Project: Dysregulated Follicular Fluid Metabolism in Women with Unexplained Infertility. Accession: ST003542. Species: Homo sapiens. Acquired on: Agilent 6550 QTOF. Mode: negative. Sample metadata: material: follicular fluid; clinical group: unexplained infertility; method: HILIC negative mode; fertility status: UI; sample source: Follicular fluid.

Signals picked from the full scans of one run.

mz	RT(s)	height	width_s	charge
591.0888	89	7.6e2	12	-
373.9041	89	7.4e2	26	-
253.8262	89	7.1e2	25	-
270.9759	89	6.9e2	10	-
291.8855	89	6.8e2	12	-
242.9428	89	6.5e2	14	-
613.0719	89	6.4e2	16	-
261.8145	89	6.3e2	24	-
123.0084	89	5.9e2	23	-
189.0023	89	5.7e2	21	-
299.9558	89	5.1e2	18	-
392.8415	89	5.1e2	12	-
293.8844	89	4.9e2	10	-
398.8545	89	4.8e2	11	-
436.9698	89	4.8e2	9	-
303.8212	89	4.7e2	14	-
470.9724	89	3.9e2	11	-
334.8788	92	1.0e3	14	-
180.9739	92	9.9e2	66	-
258.8191	92	9.3e2	23	-
394.8351	92	7.2e2	11	-
342.8904	92	7.0e2	21	-
298.9046	92	5.7e2	13	-
257.0717	92	3.4e2	12	-
146.0263	92	2.7e2	10	-
246.9287	93	8.0e2	21	-
228.9620	93	7.9e2	21	-
202.8036	94	6.7e2	39	-
182.9537	94	6.3e2	32	-
230.9563	94	5.3e2	50	-
196.9431	95	5.5e2	33	-
163.0033	95	4.1e2	8	-
453.1417	95	3.1e2	8	-
207.9303	98	5.8e2	27	-
230.8495	98	5.4e2	34	-
120.9375	98	5.3e2	70	-
146.9608	98	4.4e2	15	-
262.7843	99	6.2e2	60	-
165.8403	99	5.8e2	36	-
135.9018	99	4.6e2	26	-
279.8595	99	4.5e2	30	-
102.9532	99	4.0e2	8	-
176.8249	99	3.6e2	14	-
196.9841	99	3.3e2	11	-
346.0176	101	8.7e2	9	-
439.1280	101	7.3e2	9	-
283.9425	104	9.9e2	14	-
410.9878	104	9.4e2	7	-
285.9417	104	5.9e2	8	-
117.0552	104	3.8e2	9	-
116.9275	107	1.1e3	68	-
484.1028	107	7.1e2	8	-
526.0659	107	4.4e2	9	-
276.0605	108	9.9e2	9	-
228.9602	108	7.5e2	23	-
136.9165	108	4.3e2	16	-
246.0967	108	3.2e2	11	-
210.9507	109	8.4e2	31	-
584.1911	109	7.7e2	13	-
206.9744	109	5.4e2	44	-
312.8845	109	5.3e2	27	-
208.8455	109	4.0e2	11	-
642.1500	109	3.6e2	9	-
239.0896	110	9.6e2	7	-
119.0286	110	5.7e2	4	-
170.9876	110	5.5e2	15	-
176.0436	110	5.0e2	22	-
264.7821	110	3.7e2	18	-
633.1258	111	4.6e2	12	-
239.9044	111	3.9e2	25	-
150.8613	113	6.6e2	27	-
479.1626	113	4.7e2	7	-
134.8928	113	4.2e2	8	-
145.0570	114	5.5e2	16	-
206.9388	114	4.6e2	12	-
137.0265	114	3.8e2	11	-
265.8784	115	5.9e2	17	-
218.9864	115	4.5e2	31	-
249.0369	115	4.4e2	7	-
159.8767	116	6.9e2	22	-
193.0089	116	6.5e2	15	-
268.7982	116	5.0e2	27	-
191.0143	116	4.3e2	10	-
188.9978	116	4.3e2	12	-
182.9841	116	3.3e2	9	-
214.9373	117	7.6e2	16	-
287.9161	117	7.4e2	16	-
242.9872	117	5.6e2	28	-
150.8880	117	4.7e2	15	-
161.8745	117	4.6e2	16	-
186.9918	117	3.1e2	6	-
225.9080	120	1.0e3	14	-
229.0694	120	9.7e2	7	-
192.9363	120	9.4e2	9	-
183.8802	120	7.4e2	9	-
136.9305	120	7.1e2	6	-
242.9928	120	6.2e2	14	-
264.9913	120	5.9e2	72	-
216.9319	120	5.3e2	15	-
220.9845	120	5.2e2	44	-
